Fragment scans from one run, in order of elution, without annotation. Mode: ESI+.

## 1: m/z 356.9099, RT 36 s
90.977 999
158.964 18
220.935 799
225.087 19
244.899 10
288.922 341

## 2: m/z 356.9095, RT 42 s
90.977 999
101.072 12
114.055 16
220.935 764
287.886 12
288.922 344
294.229 11

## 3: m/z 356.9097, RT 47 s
90.977 999
97.921 10
220.935 874
223.047 13
242.115 15
256.252 13
279.885 12
288.922 371

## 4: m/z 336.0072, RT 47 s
206.019 31
207.998 999
224.029 17
229.980 93
268.019 715
290.002 17
308.012 36

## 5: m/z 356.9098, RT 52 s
86.937 12
90.977 999
120.870 10
207.848 11
220.935 953
225.089 10
288.890 20
288.922 353
315.668 12
316.010 11

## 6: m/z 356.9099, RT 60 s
90.977 999
115.037 11
220.935 845
225.087 13
288.922 349

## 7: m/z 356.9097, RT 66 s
90.977 999
114.056 15
158.965 14
220.935 841
225.088 15
258.786 10
288.922 392
312.350 14

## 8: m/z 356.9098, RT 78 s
78.100 11
90.977 999
114.055 30
131.081 16
220.935 864
225.087 19
242.114 13
288.922 356
320.090 13

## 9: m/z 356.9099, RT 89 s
90.977 999
101.072 11
114.056 22
131.082 21
181.799 10
220.935 817
225.087 17
288.922 359
349.351 11
352.883 13

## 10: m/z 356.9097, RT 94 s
90.977 999
135.117 10
220.935 819
288.922 373

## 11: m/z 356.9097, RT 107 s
90.977 999
146.871 10
190.941 10
196.205 11
196.890 10
220.935 843
234.123 10
238.945 11
288.922 336
336.985 11

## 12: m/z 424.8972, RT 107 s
78.098 23
85.975 16
90.977 999
172.964 19
213.019 17
220.935 920
288.922 487
312.386 37

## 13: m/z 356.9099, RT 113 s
78.098 14
90.977 999
150.812 10
220.935 800
238.943 11
288.922 348
312.371 16

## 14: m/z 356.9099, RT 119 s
90.977 999
220.935 762
288.922 347
313.336 10

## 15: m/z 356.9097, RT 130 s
90.977 999
135.995 10
220.935 839
288.890 19
288.922 385
311.040 11
312.384 24

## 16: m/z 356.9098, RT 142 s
90.977 999
220.935 839
243.863 10
246.915 10
288.922 376
311.063 11
312.374 20

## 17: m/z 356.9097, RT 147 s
78.090 12
90.977 999
220.935 825
288.922 377
312.357 16

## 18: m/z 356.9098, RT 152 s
78.092 13
90.977 999
158.963 13
220.935 799
238.947 11
288.922 369
312.380 20

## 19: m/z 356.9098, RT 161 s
90.977 999
220.935 757
238.945 13
288.922 346
302.710 11
312.311 10
312.358 16
312.390 14

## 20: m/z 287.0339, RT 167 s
128.107 20
142.086 35
170.081 16
192.032 40
202.017 34
210.044 61
220.028 140
236.023 67
238.039 293
246.008 63
246.033 18
254.034 34
256.049 127
264.018 999
270.036 28
273.024 22
282.029 967
287.035 19

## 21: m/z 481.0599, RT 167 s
252.024 999
274.006 33
292.017 105
481.060 127

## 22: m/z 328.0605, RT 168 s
192.033 12
202.017 13
210.043 29
220.028 51
236.023 33
238.039 172
246.007 53
254.035 20
256.049 79
264.018 948
282.029 999
287.034 27
300.039 34
305.044 14

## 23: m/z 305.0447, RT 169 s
90.977 39
192.033 13
202.018 11
210.044 26
220.028 50
223.985 15
236.023 25
238.002 11
238.039 167
246.007 40
254.034 12
256.049 93
264.018 866
282.029 999
287.034 26
300.040 25
305.045 12

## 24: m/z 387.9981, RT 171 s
252.024 999
274.007 215
274.037 11
292.017 423
313.998 24
320.011 18
341.994 127

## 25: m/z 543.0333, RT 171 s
99.034 20
158.887 16
252.025 277
286.000 87
304.010 27
325.993 42
475.043 701
497.025 999
509.221 22
515.033 60

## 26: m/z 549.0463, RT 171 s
139.966 12
224.105 14
252.024 999
274.005 154
292.017 383
313.998 14
481.060 227
503.042 445
542.216 13

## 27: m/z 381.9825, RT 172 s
87.960 17
90.978 49
128.967 15
188.071 35
194.149 17
205.099 37
214.201 18
252.024 781
285.999 108
302.150 156
304.012 35
307.981 43
313.995 696
325.992 106
332.005 170
335.977 443
353.987 999

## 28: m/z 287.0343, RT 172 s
84.081 15
156.012 11
192.034 37
202.018 25
210.044 46
218.014 11
220.028 96
236.023 52
238.014 17
238.039 307
246.007 51
254.034 33
256.049 134
264.018 999
270.035 18
273.024 16
282.029 937
287.032 19

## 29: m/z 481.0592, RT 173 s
252.024 999
274.006 36
292.017 105
481.060 138

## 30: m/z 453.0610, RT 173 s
210.044 29
220.029 51
236.025 34
238.039 209
246.008 26
256.049 112
263.990 47
264.018 979
270.128 22
282.029 999
300.039 31
381.437 20
453.061 717

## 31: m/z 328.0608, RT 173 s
192.032 11
202.018 12
210.044 33
220.028 47
236.023 29
238.039 152
246.006 58
256.049 83
264.018 971
282.029 999
283.175 17
287.035 26
300.040 16
305.044 19

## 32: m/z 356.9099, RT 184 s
78.091 12
90.977 999
220.935 871
288.922 354
289.101 13
312.359 15

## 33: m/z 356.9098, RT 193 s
78.088 11
90.977 999
115.906 10
123.117 10
220.935 748
288.922 379
312.367 15

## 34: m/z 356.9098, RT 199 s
78.093 15
90.977 999
136.100 11
180.113 12
209.092 14
220.935 870
266.024 14
288.922 353
289.060 13
289.113 72
312.369 16
339.199 11

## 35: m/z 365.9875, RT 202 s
90.977 76
191.085 54
193.897 20
236.029 999
251.991 23
257.125 21
270.005 45
298.000 983
316.010 238
319.983 44
337.992 525
356.927 20
365.989 25

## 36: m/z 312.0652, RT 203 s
202.017 15
204.034 41
220.028 73
222.044 152
230.012 55
238.038 24
240.054 53
248.023 999
266.034 879
271.038 40
284.045 21
289.050 20

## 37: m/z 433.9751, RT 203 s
90.977 49
236.029 739
263.751 20
297.966 32
298.000 515
312.324 26
316.011 125
319.981 84
337.992 999
365.988 335
387.969 403
405.980 36

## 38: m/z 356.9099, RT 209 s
78.083 11
90.977 999
181.996 11
220.935 789
288.922 363
312.348 16
337.079 15
347.284 11

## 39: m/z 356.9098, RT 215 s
90.977 999
220.935 792
288.922 342
297.843 13
312.383 15

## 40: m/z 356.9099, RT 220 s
85.955 10
90.977 999
220.935 898
288.922 393
311.081 11
312.380 16

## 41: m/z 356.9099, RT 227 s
84.081 12
90.977 999
211.035 13
220.935 824
288.890 21
288.922 404
309.996 11

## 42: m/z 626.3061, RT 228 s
78.094 16
214.085 31
270.149 30
299.174 19
312.371 26
464.252 289
476.253 71
506.263 999
542.100 17
590.283 40
626.305 565

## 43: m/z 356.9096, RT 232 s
90.977 999
220.935 888
288.922 402
305.819 11
312.359 10

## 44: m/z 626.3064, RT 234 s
163.878 28
214.084 49
464.252 333
476.185 53
476.252 999
506.263 989
548.270 66
578.283 63
590.283 53
608.288 38
626.306 854

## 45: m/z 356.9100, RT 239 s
84.879 11
90.000 12
90.977 999
102.023 10
154.193 12
174.129 11
220.935 793
223.170 13
288.890 18
288.922 358
289.139 23
312.364 17
329.794 10

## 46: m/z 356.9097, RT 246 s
78.096 13
90.977 999
116.071 13
220.935 824
238.946 15
270.755 11
288.922 360
312.363 17

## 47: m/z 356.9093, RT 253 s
84.081 12
90.977 999
116.071 26
151.882 10
158.964 12
220.935 859
288.922 390

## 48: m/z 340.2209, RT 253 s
253.189 157
292.199 6
310.210 138
322.210 8
340.221 999

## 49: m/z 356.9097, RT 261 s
90.977 999
116.071 26
142.848 10
220.935 727
239.182 12
288.922 345
312.390 16

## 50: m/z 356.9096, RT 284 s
89.060 24
90.977 999
102.951 13
121.102 15
133.102 13
210.836 13
220.935 891
230.901 11
288.922 448
310.180 13

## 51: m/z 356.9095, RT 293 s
78.102 12
89.061 26
90.977 999
95.086 15
128.067 13
149.132 12
220.935 757
288.922 371
297.076 31

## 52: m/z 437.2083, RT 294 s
178.177 8
183.117 9
238.802 10
240.917 8
306.050 9
334.917 11
349.073 31
366.098 19
378.097 220
392.727 10
409.057 28
420.144 164
420.196 15
437.206 999

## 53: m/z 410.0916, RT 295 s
141.090 12
231.033 48
236.036 21
237.044 31
249.044 169
267.054 33
296.982 16
299.095 64
307.065 43
317.106 43
325.075 601
343.085 533
351.054 41
361.097 17
366.102 32
369.065 999
387.075 923
410.090 49

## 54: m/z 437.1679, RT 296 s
116.070 17
143.898 19
150.027 23
203.147 18
306.051 43
312.387 20
318.051 22
349.071 129
366.098 97
378.098 999
397.954 21
409.055 45
420.144 859
437.161 379

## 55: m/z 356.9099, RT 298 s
89.060 17
90.977 999
95.086 13
133.086 15
168.139 20
220.935 902
288.922 459

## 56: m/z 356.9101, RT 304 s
78.097 10
89.060 13
90.977 964
109.102 16
118.037 14
133.086 21
160.916 12
199.805 12
220.935 999
269.758 13
288.922 423
312.383 25

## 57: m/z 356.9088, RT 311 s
81.070 13
89.061 11
90.977 999
95.086 18
105.071 14
158.964 13
198.090 13
220.935 859
229.159 12
247.282 12
288.922 377

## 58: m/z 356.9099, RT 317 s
81.070 13
89.060 15
90.977 999
92.054 12
146.833 12
158.965 13
220.935 924
288.922 383

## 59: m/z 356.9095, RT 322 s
77.019 11
89.060 15
90.977 999
95.086 19
149.131 12
156.198 12
214.835 12
220.935 883
221.152 16
234.991 13
288.922 389
288.953 26

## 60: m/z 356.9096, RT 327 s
78.100 10
89.060 17
90.977 999
98.937 11
100.975 10
125.125 11
135.117 11
137.132 11
220.935 846
288.922 340

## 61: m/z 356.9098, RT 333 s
89.060 18
89.909 10
90.977 999
109.101 12
121.101 13
128.930 12
133.086 14
145.101 12
220.935 881
288.922 413

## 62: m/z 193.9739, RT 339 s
82.933 67
98.061 76
99.893 58
102.023 81
111.969 233
129.979 114
130.017 372
135.044 502
141.971 183
142.978 98
149.000 73
152.947 286
153.041 999
154.025 108
166.087 64
170.958 392
170.973 243
177.055 88

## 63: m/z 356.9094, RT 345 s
81.070 13
90.977 999
105.070 14
120.082 20
135.118 11
166.086 14
220.935 795
288.890 23
288.922 426
321.113 22

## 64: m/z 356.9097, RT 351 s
89.060 20
90.977 999
107.086 11
109.102 13
135.117 13
158.966 13
159.117 15
193.888 13
220.935 759
288.922 348

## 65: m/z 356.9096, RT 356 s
81.070 16
89.061 11
90.977 999
93.071 15
95.086 13
107.967 11
220.935 808
266.856 11
266.882 13
288.922 332
312.385 14

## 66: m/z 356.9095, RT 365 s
80.044 12
89.060 21
90.977 999
102.848 12
220.935 881
241.275 12
288.922 413

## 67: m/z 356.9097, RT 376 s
90.977 999
131.085 15
149.133 16
152.947 15
161.131 14
220.935 826
288.922 413

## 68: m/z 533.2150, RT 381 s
142.939 999
413.266 130
533.216 235

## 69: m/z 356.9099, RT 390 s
89.060 27
90.977 999
95.086 14
203.796 12
220.934 758
288.922 359

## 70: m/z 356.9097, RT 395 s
78.107 13
81.071 21
89.061 21
90.977 999
93.071 16
137.059 11
220.935 818
288.922 386

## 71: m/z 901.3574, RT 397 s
153.112 19
387.219 29
393.213 33
411.220 190
417.229 26
429.232 320
446.110 20
447.242 813
465.253 999
488.269 41
511.259 36
595.211 23
855.530 481
873.552 57
901.364 624

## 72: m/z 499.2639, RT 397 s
90.977 421
159.117 10
355.264 13
417.238 24
431.277 461
435.251 18
453.259 999
494.284 27

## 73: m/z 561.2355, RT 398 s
86.097 17
206.776 15
431.278 483
451.216 17
472.299 19
487.235 138
515.229 999
533.240 203
556.258 40

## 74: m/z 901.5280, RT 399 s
210.051 34
393.209 47
411.220 143
429.232 366
447.242 950
465.252 999
483.261 74
500.927 36
511.254 117
591.878 35
681.014 36
855.383 38
855.531 609
873.533 97

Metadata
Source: Mus musculus
Mass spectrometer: Q Exactive
Preparation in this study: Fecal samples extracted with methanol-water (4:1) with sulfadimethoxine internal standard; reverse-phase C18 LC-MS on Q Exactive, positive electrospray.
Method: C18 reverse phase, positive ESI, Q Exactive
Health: healthy
Material: feces
Extract: methanol-water (4:1)
Study: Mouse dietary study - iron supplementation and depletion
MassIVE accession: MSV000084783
